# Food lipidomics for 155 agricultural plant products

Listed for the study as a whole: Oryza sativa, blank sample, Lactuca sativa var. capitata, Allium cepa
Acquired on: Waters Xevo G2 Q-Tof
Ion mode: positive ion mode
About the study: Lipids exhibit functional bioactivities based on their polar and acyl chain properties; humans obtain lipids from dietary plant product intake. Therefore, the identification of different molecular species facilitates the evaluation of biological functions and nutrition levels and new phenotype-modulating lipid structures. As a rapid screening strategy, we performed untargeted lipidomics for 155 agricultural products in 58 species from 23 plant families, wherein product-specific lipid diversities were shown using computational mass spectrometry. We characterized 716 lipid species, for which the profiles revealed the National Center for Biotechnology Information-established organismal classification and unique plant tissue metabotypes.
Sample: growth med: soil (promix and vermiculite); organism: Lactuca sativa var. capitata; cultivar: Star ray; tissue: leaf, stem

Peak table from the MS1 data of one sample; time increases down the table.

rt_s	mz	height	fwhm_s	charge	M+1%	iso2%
633	338.340	5.7e2	2	-	-	-
633	1219.032	4.0e2	2	-	-	-
633	207.163	3.0e2	1	-	-	-
634	409.386	4.7e2	2	-	-	-
634	894.554	4.1e2	6	-	-	-
634	391.282	1.5e3	7	-	-	-
634	871.577	1.2e3	6	-	-	-
634	872.557	5.7e2	3	-	-	-
634	129.102	4.7e2	3	-	-	-
634	719.456	3.0e2	3	-	-	-
635	1220.046	5.7e2	2	-	-	-
635	169.134	4.5e2	3	-	-	-
635	149.929	8.0e2	3	-	-	-
635	695.466	5.4e2	2	-	-	-
635	190.954	5.5e2	2	-	-	-
635	338.339	3.0e2	4	-	-	-
636	714.503	9.8e2	4	1	47	-
636	536.437	7.0e2	4	-	-	-
636	782.564	3.5e2	4	-	-	-
636	759.558	3.6e2	2	-	-	-
636	691.510	6.0e2	7	-	-	-
637	695.454	4.9e2	3	-	-	-
637	888.849	3.9e2	2	-	-	-
637	391.283	1.3e3	2	-	-	-
637	536.428	7.6e2	1	-	-	-
637	171.150	6.2e2	2	-	-	-
637	913.878	4.0e2	1	-	-	-
637	279.160	3.6e2	5	-	-	-
638	170.130	1.3e3	18	1	20	-
638	188.961	9.3e2	6	-	-	-
638	207.160	5.6e2	4	-	-	-
638	536.448	4.0e2	2	-	-	-
638	756.549	3.3e2	1	-	-	-
638	575.493	3.6e2	2	-	-	-
639	894.555	5.4e2	2	-	-	-
639	888.865	7.0e2	3	1	41	-
639	409.387	6.4e2	2	-	-	-
639	892.508	3.3e2	1	-	-	-
639	872.571	7.5e2	3	-	-	-
640	167.033	4.1e2	7	-	-	-
640	690.495	1.1e3	3	-	-	-
640	893.535	7.5e2	2	-	-	-
640	758.555	5.1e2	3	-	-	-
640	871.571	1.0e3	2	-	-	-
640	338.346	3.8e2	4	-	-	-
640	688.490	5.1e2	5	-	-	-
640	715.503	4.8e2	1	-	-	-
641	1218.924	7.5e2	1	-	-	-
641	712.489	6.8e2	3	-	-	-
641	536.433	6.2e2	4	1	28	-
641	130.052	4.7e2	1	-	-	-
641	129.104	4.4e2	2	-	-	-
641	907.516	3.3e2	4	-	-	-
641	697.454	4.0e2	3	-	-	-
641	756.561	3.3e2	1	-	-	-
641	716.524	5.2e2	2	-	-	-
641	188.957	1.1e3	7	-	-	-
642	1129.062	1.3e3	2	1	15	-
642	1215.936	4.4e2	2	-	-	-
642	712.497	8.3e2	2	-	-	-
642	758.576	6.0e2	1	-	-	-
642	690.524	5.0e2	3	-	-	-
642	717.454	3.0e2	3	-	-	-
642	893.546	4.7e2	2	-	-	-
642	149.932	1.1e3	4	-	-	-
642	871.567	9.3e2	2	-	-	-
642	183.147	3.3e2	2	-	-	-
643	147.932	8.6e2	5	-	-	-
643	1218.950	5.4e2	3	1	45	-
643	391.285	1.5e3	8	-	-	-
643	169.136	5.9e2	3	-	-	-
643	1216.963	5.5e2	3	-	-	-
643	695.472	4.4e2	3	-	-	-
643	872.592	4.3e2	2	-	-	-
643	692.529	3.1e2	1	-	-	-
643	190.957	7.8e2	3	-	-	-
643	139.126	4.0e2	3	-	-	-
643	893.528	5.3e2	4	-	-	-
643	758.567	5.1e2	3	1	49	-
643	1218.928	4.3e2	2	-	-	-
644	782.592	6.3e2	2	-	-	-
644	695.454	5.4e2	2	-	-	-
644	894.524	5.2e2	4	-	-	-
644	1216.938	6.8e2	4	-	-	-
644	169.130	6.0e2	3	-	-	-
644	757.552	3.4e2	2	-	-	-
644	1218.977	3.0e2	2	-	-	-
645	1217.945	1.2e3	4	-	-	-
645	978.853	3.7e2	3	1	41	-
645	713.492	3.4e2	3	-	-	-
645	1129.073	8.8e2	3	-	-	-
645	129.106	4.1e2	1	-	-	-
645	713.481	3.7e2	2	-	-	-
645	872.577	7.3e2	3	-	-	-
645	199.171	4.1e2	3	-	-	-
646	171.146	3.9e2	6	-	-	-
646	1068.960	3.0e2	2	-	-	-
646	1216.914	4.7e2	2	-	-	-
646	782.568	3.8e2	1	-	-	-
646	392.290	4.9e2	8	-	-	-
646	429.372	4.8e2	2	-	-	-
646	710.473	3.2e2	2	-	-	-
647	714.506	8.3e2	2	-	-	-
647	149.025	8.3e2	11	-	-	-
647	241.204	5.0e2	3	-	-	-
647	978.830	3.1e2	2	-	-	-
647	410.383	3.0e2	1	-	-	-
647	712.501	5.7e2	5	-	-	-
647	1217.930	4.7e2	2	1	70	-
647	167.035	4.6e2	4	-	-	-
647	695.464	3.6e2	2	1	51	-
647	155.117	3.5e2	2	-	-	-
648	149.930	1.3e3	5	-	-	-
648	190.959	8.5e2	3	-	-	-
648	409.387	7.7e2	3	1	38	-
648	125.108	4.8e2	4	-	-	-
648	714.489	6.8e2	3	-	-	-
648	1218.954	3.6e2	2	-	-	-
648	409.381	7.7e2	3	1	38	-
648	782.554	3.3e2	2	-	-	-
649	171.150	5.2e2	1	-	-	-
649	1235.081	5.0e2	3	-	-	-
649	207.159	3.5e2	4	-	-	-
649	907.541	4.3e2	3	-	-	-
649	537.443	3.0e2	4	-	-	-
649	1233.068	9.7e2	2	-	-	-
649	714.500	9.0e2	3	-	-	-
649	1128.105	4.0e2	2	-	-	-
650	1234.090	1.2e3	5	-	-	-
650	871.601	4.2e2	2	-	-	-
650	756.538	3.1e2	3	-	-	-
650	391.280	1.5e3	8	-	-	-
650	188.955	5.7e2	3	-	-	-
650	690.503	9.5e2	6	-	-	-
650	719.464	3.0e2	5	-	-	-
650	1233.089	1.2e3	7	-	-	-
651	782.566	4.1e2	2	-	-	-
651	746.778	3.3e2	2	-	-	-
651	863.855	3.1e2	1	-	-	-
651	872.570	6.3e2	2	1	33	-
651	1235.094	5.7e2	3	-	-	-
651	536.443	4.7e2	4	-	-	-
651	139.121	4.4e2	1	-	-	-
651	170.125	1.3e3	1	-	-	-
651	756.565	3.0e2	2	-	-	-
651	188.959	8.3e2	9	-	-	-
651	691.499	3.6e2	4	-	-	-
652	1086.008	4.8e2	1	-	-	-
652	864.864	3.6e2	2	-	-	-
652	190.957	8.2e2	3	-	-	-
652	169.134	8.4e2	19	-	-	-
652	536.430	7.6e2	3	-	-	-
652	183.150	5.5e2	4	-	-	-
652	714.493	4.7e2	3	-	-	-
652	862.863	3.6e2	2	-	-	-
653	782.582	3.6e2	2	1	42	-
653	188.955	8.0e2	2	-	-	-
653	872.588	5.4e2	2	-	-	-
654	871.569	1.2e3	4	-	-	-
654	893.559	5.1e2	2	-	-	-
654	714.511	9.1e2	1	-	-	-
654	137.102	3.2e2	2	-	-	-
655	169.132	8.3e2	2	-	-	-
655	712.479	5.1e2	3	-	-	-
655	1234.115	3.2e2	1	-	-	-
656	155.117	4.9e2	3	-	-	-
656	780.547	4.1e2	1	-	-	-
656	597.487	3.7e2	2	-	-	-
656	170.131	1.1e3	1	-	-	-
656	167.035	4.1e2	4	-	-	-
656	914.866	5.9e2	2	1	44	-
656	715.513	3.7e2	4	-	-	-
656	536.453	3.3e2	4	-	-	-
656	151.122	8.2e2	2	-	-	-
656	575.514	5.5e2	2	-	-	-
656	688.490	4.4e2	2	-	-	-
657	872.571	6.2e2	3	-	-	-
657	1248.090	4.2e2	2	-	-	-
657	695.458	3.2e2	2	-	-	-
657	1247.057	3.0e2	2	-	-	-
657	714.498	7.5e2	2	-	-	-
657	894.553	4.7e2	3	-	-	-
657	1235.101	3.5e2	1	-	-	-
658	190.955	1.2e3	3	-	-	-
658	915.864	7.0e2	2	-	-	-
658	171.148	4.4e2	3	-	-	-
658	279.159	4.2e2	3	-	-	-
658	695.436	4.0e2	3	-	-	-
659	695.469	4.4e2	3	1	66	-
659	1249.088	4.2e2	1	-	-	-
659	1248.068	3.6e2	2	-	-	-
659	893.556	5.8e2	1	-	-	-
659	872.569	8.9e2	2	1	33	-
659	893.535	4.5e2	8	-	-	-
659	914.887	3.7e2	1	-	-	-
660	1247.072	6.3e2	5	-	-	-
660	537.444	3.2e2	4	-	-	-
660	715.501	3.2e2	3	-	-	-
660	719.460	3.2e2	2	-	-	-
660	914.873	3.6e2	2	-	-	-
660	716.519	3.5e2	4	-	-	-
660	758.551	3.0e2	2	-	-	-
661	207.157	3.2e2	2	-	-	-
661	688.488	5.4e2	6	-	-	-
661	241.205	3.3e2	2	-	-	-
661	427.383	3.1e2	2	-	-	-
662	758.574	4.7e2	3	-	-	-
662	691.527	3.1e2	4	-	-	-
662	690.514	6.8e2	1	-	-	-
662	171.148	3.3e2	2	-	-	-
662	871.572	9.8e2	10	-	-	-
662	872.551	3.8e2	2	-	-	-
662	338.345	3.0e2	3	-	-	-
662	575.514	3.0e2	3	-	-	-
663	695.463	3.9e2	2	-	-	-
663	714.508	8.5e2	3	-	-	-
663	894.537	5.1e2	2	-	-	-
663	207.154	3.2e2	2	-	-	-
663	188.953	6.1e2	3	-	-	-
663	780.559	3.0e2	3	-	-	-
664	170.129	1.3e3	10	-	-	-
664	712.495	5.7e2	2	-	-	-
664	183.149	3.6e2	3	-	-	-
664	241.207	3.3e2	3	-	-	-
664	696.466	5.7e2	2	-	-	-
664	536.438	4.1e2	3	-	-	-
664	241.198	3.1e2	2	-	-	-
664	171.152	4.2e2	2	-	-	-
665	392.284	4.4e2	3	-	-	-
665	149.020	8.3e2	2	-	-	-
665	129.101	3.9e2	6	-	-	-
665	125.106	3.5e2	4	-	-	-
665	715.507	3.3e2	2	-	-	-
665	691.503	4.3e2	6	-	-	-
665	712.482	4.1e2	3	-	-	-
665	167.034	3.8e2	2	-	-	-
665	537.447	3.7e2	1	-	-	-
666	147.931	1.1e3	9	-	-	-
666	171.135	3.1e2	3	-	-	-
666	207.159	3.3e2	4	-	-	-
666	190.958	8.8e2	7	-	-	-
666	114.088	3.4e2	2	-	-	-
666	183.154	5.4e2	1	-	-	-
666	155.116	3.0e2	2	-	-	-
667	1247.075	3.9e2	1	1	29	-
667	714.510	7.7e2	5	-	-	-
667	690.503	1.0e3	3	-	-	-
668	188.959	9.1e2	7	-	-	-
668	714.486	5.3e2	2	-	-	-
668	872.545	4.9e2	2	-	-	-
668	575.495	4.7e2	1	-	-	-
668	894.540	4.1e2	5	-	-	-
668	409.378	3.4e2	2	-	-	-
668	758.587	3.1e2	2	-	-	-
668	536.424	6.6e2	4	-	-	-
669	167.111	4.6e2	3	-	-	-
670	872.566	5.4e2	5	-	-	-
670	139.124	3.4e2	2	-	-	-
670	714.470	3.4e2	2	-	-	-
670	149.023	7.2e2	4	-	-	-
670	715.506	4.8e2	2	-	-	-
670	118.090	3.4e2	3	-	-	-
670	758.547	3.3e2	6	-	-	-
670	695.446	3.2e2	7	-	-	-
670	893.559	4.3e2	2	-	-	-
670	575.512	3.4e2	4	-	-	-
671	940.898	4.3e2	4	-	-	-
671	895.560	3.7e2	3	-	-	-
672	942.894	3.2e2	1	-	-	-
672	190.960	9.1e2	2	-	-	-
672	872.580	7.0e2	2	1	34	-
672	759.569	3.2e2	3	-	-	-
672	151.128	3.1e2	2	-	-	-
672	941.917	4.9e2	1	-	-	-
673	713.488	3.8e2	1	-	-	-
673	167.035	4.6e2	2	-	-	-
673	782.572	4.6e2	1	-	-	-
673	710.491	3.0e2	3	-	-	-
673	690.507	7.3e2	1	-	-	-
673	171.151	4.0e2	2	-	-	-
673	940.912	3.9e2	3	-	-	-
674	872.578	6.8e2	2	-	-	-
674	536.444	5.0e2	2	-	-	-
674	893.531	4.1e2	2	-	-	-
674	129.102	3.2e2	5	-	-	-
674	575.507	3.0e2	6	-	-	-
674	710.477	3.4e2	2	-	-	-
675	391.285	1.2e3	3	-	-	-
675	251.127	3.2e2	2	-	-	-
676	871.572	1.1e3	15	-	-	-
676	139.121	4.4e2	1	-	-	-
676	155.119	3.5e2	1	-	-	-
676	688.496	5.6e2	1	-	-	-
676	183.148	3.4e2	6	-	-	-
677	128.105	3.8e2	2	-	-	-
677	673.477	3.6e2	2	-	-	-
677	1261.110	3.6e2	3	-	-	-
677	338.340	3.2e2	3	-	-	-
677	207.161	3.2e2	4	-	-	-
677	149.025	5.0e2	2	-	-	-
677	392.286	4.6e2	2	-	-	-
677	1262.129	3.9e2	2	-	-	-
677	169.132	7.1e2	5	-	-	-
677	1244.069	5.4e2	8	-	-	-
677	715.505	5.2e2	1	-	-	-
677	167.035	4.9e2	1	-	-	-
677	717.444	3.1e2	2	-	-	-
678	188.961	6.8e2	3	-	-	-
678	712.496	8.7e2	5	1	50	-
678	695.466	8.5e2	1	-	-	-
678	151.125	5.0e2	3	-	-	-
678	893.541	3.9e2	2	-	-	-
679	872.582	5.6e2	3	-	-	-
679	147.932	9.8e2	16	-	-	-
679	758.575	4.8e2	2	-	-	-
679	892.528	3.8e2	1	-	-	-
679	199.169	4.1e2	3	-	-	-
680	714.508	8.3e2	10	-	-	-
680	782.586	7.0e2	1	-	-	-
680	199.175	3.3e2	2	-	-	-
680	171.148	4.4e2	2	-	-	-
680	717.445	3.6e2	2	-	-	-
680	338.332	4.4e2	2	-	-	-
681	1245.067	5.7e2	5	-	-	-
681	409.380	4.8e2	1	-	-	-
681	536.434	4.0e2	3	-	-	-
681	139.124	4.7e2	1	-	-	-
681	155.120	3.5e2	2	-	-	-
681	688.504	4.2e2	3	-	-	-
682	782.566	3.6e2	3	-	-	-
682	169.137	8.4e2	2	-	-	-
682	780.569	3.1e2	2	-	-	-
682	1244.048	5.1e2	4	-	-	-
682	715.516	4.0e2	2	-	-	-
682	894.535	3.2e2	4	-	-	-
682	125.108	6.0e2	2	-	-	-
682	129.100	3.0e2	2	-	-	-
683	149.926	8.1e2	1	-	-	-
683	167.035	4.1e2	4	-	-	-
683	536.426	3.7e2	2	-	-	-
683	129.105	4.8e2	2	-	-	-
683	392.293	3.0e2	2	-	-	-
684	139.123	3.2e2	3	-	-	-
684	170.129	1.3e3	10	-	-	-
684	893.509	3.0e2	2	-	-	-
684	714.495	8.9e2	2	1	45	-
685	691.511	5.8e2	2	1	15	-
685	688.489	4.8e2	5	-	-	-
685	241.205	4.6e2	2	-	-	-
685	207.161	4.3e2	3	-	-	-
685	149.931	1.2e3	15	-	-	-
685	188.958	1.1e3	9	-	-	-
685	872.578	6.4e2	4	-	-	-
685	536.441	3.8e2	3	-	-	-
685	892.536	3.1e2	3	-	-	-
686	719.450	4.0e2	3	-	-	-
686	1195.161	7.1e2	2	-	-	-
686	536.433	4.4e2	2	-	-	-
686	1195.107	4.1e2	1	-	-	-
686	893.548	5.5e2	1	-	-	-
686	1196.140	5.2e2	4	-	-	-
686	712.466	3.3e2	2	-	-	-
687	169.138	4.5e2	2	-	-	-
687	183.152	4.2e2	2	-	-	-
687	171.150	3.1e2	6	-	-	-
687	391.288	1.3e3	3	-	-	-
687	712.515	4.2e2	3	-	-	-
687	893.526	9.7e2	1	-	-	-
687	149.023	8.5e2	10	-	-	-
687	409.388	4.9e2	2	-	-	-
688	714.510	8.8e2	2	1	70	-
688	893.550	5.8e2	1	-	-	-
688	695.462	5.6e2	1	-	-	-
688	690.504	9.7e2	5	-	-	-
689	241.198	5.0e2	2	-	-	-
689	872.570	5.0e2	2	1	59	-
689	409.382	4.7e2	2	-	-	-
689	167.029	3.1e2	2	-	-	-
689	1196.126	4.1e2	2	-	-	-
689	392.290	4.5e2	3	-	-	-
690	893.522	4.8e2	2	-	-	-
690	691.528	4.4e2	2	-	-	-
690	688.478	3.0e2	1	-	-	-
691	171.148	3.4e2	2	-	-	-
691	151.124	3.4e2	2	-	-	-
691	409.377	5.8e2	3	-	-	-
691	695.458	4.5e2	5	-	-	-
691	713.484	3.2e2	4	-	-	-
691	766.751	3.2e2	2	-	-	-
691	383.363	3.5e2	2	-	-	-
692	697.476	4.2e2	2	-	-	-
692	575.496	3.7e2	2	-	-	-
692	279.156	4.9e2	2	-	-	-
692	757.552	3.3e2	2	-	-	-
693	872.570	6.3e2	2	-	-	-
693	893.548	6.2e2	5	1	63	-
693	536.447	6.2e2	4	-	-	-
693	759.583	3.2e2	3	-	-	-
693	872.577	8.6e2	4	-	-	-
693	688.496	3.8e2	4	1	66	-
